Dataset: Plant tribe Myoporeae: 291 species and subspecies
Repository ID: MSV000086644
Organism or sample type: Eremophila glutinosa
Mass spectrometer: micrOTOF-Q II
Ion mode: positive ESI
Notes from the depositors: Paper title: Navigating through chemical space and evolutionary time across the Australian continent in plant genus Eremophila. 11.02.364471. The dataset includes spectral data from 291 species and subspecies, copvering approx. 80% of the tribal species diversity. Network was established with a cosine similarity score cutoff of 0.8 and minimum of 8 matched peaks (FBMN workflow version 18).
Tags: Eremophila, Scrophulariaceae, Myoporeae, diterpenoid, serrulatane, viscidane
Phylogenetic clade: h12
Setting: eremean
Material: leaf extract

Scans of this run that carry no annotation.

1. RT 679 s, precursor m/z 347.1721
93.070 | 816 / 105.070 | 651 / 119.085 | 580 / 131.085 | 487 / 145.101 | 999 / 147.115 | 653 / 157.101 | 723 / 161.062 | 489 / 173.097 | 963 / 175.111 | 792

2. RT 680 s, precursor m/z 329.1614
93.071 | 812 / 105.070 | 842 / 107.086 | 606 / 109.064 | 598 / 119.086 | 553 / 145.101 | 672 / 147.117 | 753 / 157.101 | 999 / 173.097 | 848 / 175.113 | 970

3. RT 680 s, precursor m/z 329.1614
81.070 | 679 / 93.071 | 758 / 105.070 | 999 / 119.086 | 678 / 135.080 | 715 / 145.101 | 638 / 147.117 | 634 / 157.101 | 837 / 173.095 | 633 / 175.112 | 791

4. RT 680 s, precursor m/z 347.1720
81.071 | 401 / 93.070 | 650 / 105.070 | 611 / 131.086 | 375 / 135.080 | 367 / 145.100 | 963 / 147.117 | 532 / 157.101 | 373 / 173.097 | 999 / 175.112 | 561

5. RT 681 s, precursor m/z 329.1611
93.070 | 512 / 105.069 | 587 / 119.085 | 495 / 121.066 | 600 / 131.085 | 529 / 135.080 | 508 / 145.102 | 574 / 157.101 | 625 / 173.098 | 606 / 175.112 | 999

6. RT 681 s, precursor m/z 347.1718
81.070 | 473 / 93.070 | 491 / 105.071 | 494 / 119.085 | 464 / 121.064 | 422 / 145.102 | 839 / 147.118 | 559 / 157.101 | 576 / 173.095 | 999 / 175.112 | 645

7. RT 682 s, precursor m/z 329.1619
93.070 | 739 / 105.071 | 440 / 119.087 | 543 / 121.063 | 465 / 135.080 | 507 / 145.100 | 680 / 147.114 | 499 / 157.101 | 757 / 173.096 | 544 / 175.112 | 999

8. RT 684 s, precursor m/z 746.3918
301.178 | 72 / 311.162 | 140 / 329.176 | 336 / 330.179 | 80 / 347.185 | 999 / 348.187 | 296 / 349.183 | 77 / 365.194 | 408 / 366.203 | 71 / 382.223 | 277

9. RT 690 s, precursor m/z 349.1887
81.069 | 464 / 93.072 | 539 / 95.085 | 547 / 105.071 | 405 / 107.085 | 999 / 133.101 | 490 / 157.100 | 759 / 159.114 | 519 / 175.111 | 670 / 187.112 | 570

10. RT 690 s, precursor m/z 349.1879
93.070 | 881 / 105.070 | 608 / 107.086 | 900 / 135.080 | 503 / 145.100 | 524 / 157.101 | 495 / 159.116 | 722 / 175.111 | 999 / 187.110 | 879 / 229.124 | 538

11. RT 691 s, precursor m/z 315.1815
79.054 | 351 / 81.069 | 305 / 93.070 | 453 / 105.070 | 500 / 119.086 | 480 / 145.099 | 300 / 147.080 | 332 / 149.060 | 380 / 159.118 | 999 / 187.112 | 932

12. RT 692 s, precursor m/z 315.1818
81.069 | 487 / 93.069 | 489 / 105.070 | 543 / 107.085 | 331 / 117.070 | 299 / 119.085 | 529 / 131.086 | 308 / 149.059 | 400 / 159.117 | 879 / 187.111 | 999

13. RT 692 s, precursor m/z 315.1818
81.070 | 485 / 93.069 | 400 / 105.070 | 445 / 107.085 | 281 / 119.085 | 468 / 145.100 | 283 / 147.081 | 309 / 149.061 | 357 / 159.117 | 874 / 187.111 | 999

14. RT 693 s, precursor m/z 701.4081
187.111 | 34 / 205.123 | 97 / 269.190 | 113 / 297.185 | 466 / 298.186 | 95 / 315.194 | 999 / 316.198 | 201 / 333.206 | 323 / 334.210 | 66 / 351.215 | 42

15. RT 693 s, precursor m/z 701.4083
187.111 | 39 / 205.123 | 86 / 269.190 | 110 / 297.184 | 443 / 298.186 | 108 / 315.195 | 999 / 316.199 | 194 / 333.205 | 334 / 334.207 | 57 / 351.215 | 40

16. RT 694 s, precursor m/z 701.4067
205.121 | 90 / 269.189 | 109 / 279.172 | 38 / 297.184 | 443 / 298.189 | 89 / 315.195 | 999 / 316.199 | 188 / 333.206 | 307 / 334.209 | 59 / 351.216 | 37

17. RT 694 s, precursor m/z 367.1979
135.080 | 300 / 159.117 | 300 / 173.096 | 260 / 175.112 | 301 / 177.128 | 999 / 187.112 | 227 / 191.107 | 240 / 267.173 | 300 / 285.184 | 645 / 313.177 | 290

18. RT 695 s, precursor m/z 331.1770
81.070 | 353 / 105.069 | 437 / 119.085 | 320 / 135.080 | 289 / 147.080 | 290 / 149.060 | 365 / 159.116 | 972 / 177.127 | 360 / 187.111 | 999 / 205.121 | 287

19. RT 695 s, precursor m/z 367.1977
135.080 | 262 / 159.117 | 282 / 173.096 | 416 / 175.110 | 362 / 177.127 | 999 / 191.107 | 274 / 201.090 | 235 / 267.174 | 357 / 285.184 | 735 / 313.177 | 290

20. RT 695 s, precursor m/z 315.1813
81.069 | 482 / 93.070 | 573 / 105.070 | 541 / 119.086 | 551 / 135.080 | 385 / 145.100 | 473 / 149.060 | 363 / 159.117 | 944 / 161.095 | 372 / 187.113 | 999

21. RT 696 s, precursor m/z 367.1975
135.081 | 276 / 159.117 | 314 / 173.097 | 357 / 175.111 | 327 / 177.127 | 999 / 191.105 | 312 / 267.173 | 294 / 285.184 | 745 / 295.166 | 234 / 313.179 | 352

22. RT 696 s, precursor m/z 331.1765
81.070 | 417 / 105.071 | 473 / 119.084 | 465 / 135.080 | 395 / 145.099 | 418 / 149.059 | 419 / 159.116 | 988 / 175.112 | 399 / 177.127 | 999 / 187.112 | 946

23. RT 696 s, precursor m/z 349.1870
81.070 | 499 / 105.070 | 400 / 107.086 | 381 / 121.064 | 419 / 145.101 | 430 / 159.117 | 657 / 173.098 | 651 / 175.112 | 514 / 177.128 | 999 / 285.186 | 542

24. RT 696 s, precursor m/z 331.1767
93.070 | 379 / 105.069 | 353 / 121.064 | 324 / 135.081 | 344 / 145.101 | 315 / 159.116 | 833 / 173.096 | 368 / 175.112 | 341 / 177.126 | 999 / 187.113 | 559

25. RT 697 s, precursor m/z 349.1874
81.070 | 481 / 93.069 | 530 / 105.071 | 449 / 107.085 | 436 / 121.064 | 526 / 159.117 | 680 / 173.097 | 505 / 175.111 | 525 / 177.127 | 999 / 285.181 | 537

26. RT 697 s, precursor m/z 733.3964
177.127 | 62 / 313.178 | 295 / 314.183 | 50 / 321.206 | 101 / 331.190 | 999 / 332.193 | 210 / 349.200 | 580 / 350.203 | 111 / 367.211 | 282 / 368.214 | 59

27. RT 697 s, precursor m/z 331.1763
93.070 | 347 / 105.070 | 374 / 135.080 | 381 / 145.101 | 370 / 159.117 | 618 / 173.097 | 362 / 175.112 | 378 / 177.127 | 999 / 187.111 | 402 / 285.188 | 299

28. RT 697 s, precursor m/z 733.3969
177.126 | 59 / 285.183 | 54 / 313.179 | 270 / 314.182 | 59 / 321.205 | 115 / 331.190 | 999 / 332.193 | 206 / 349.200 | 594 / 350.203 | 126 / 367.211 | 232

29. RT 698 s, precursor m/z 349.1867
81.070 | 498 / 93.069 | 588 / 95.085 | 470 / 105.069 | 494 / 121.065 | 470 / 159.117 | 814 / 173.097 | 530 / 175.112 | 549 / 177.127 | 999 / 285.185 | 582

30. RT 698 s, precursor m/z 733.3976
177.126 | 63 / 313.179 | 269 / 314.182 | 52 / 321.204 | 111 / 331.189 | 999 / 332.193 | 212 / 349.200 | 582 / 350.203 | 115 / 367.211 | 240 / 368.213 | 58
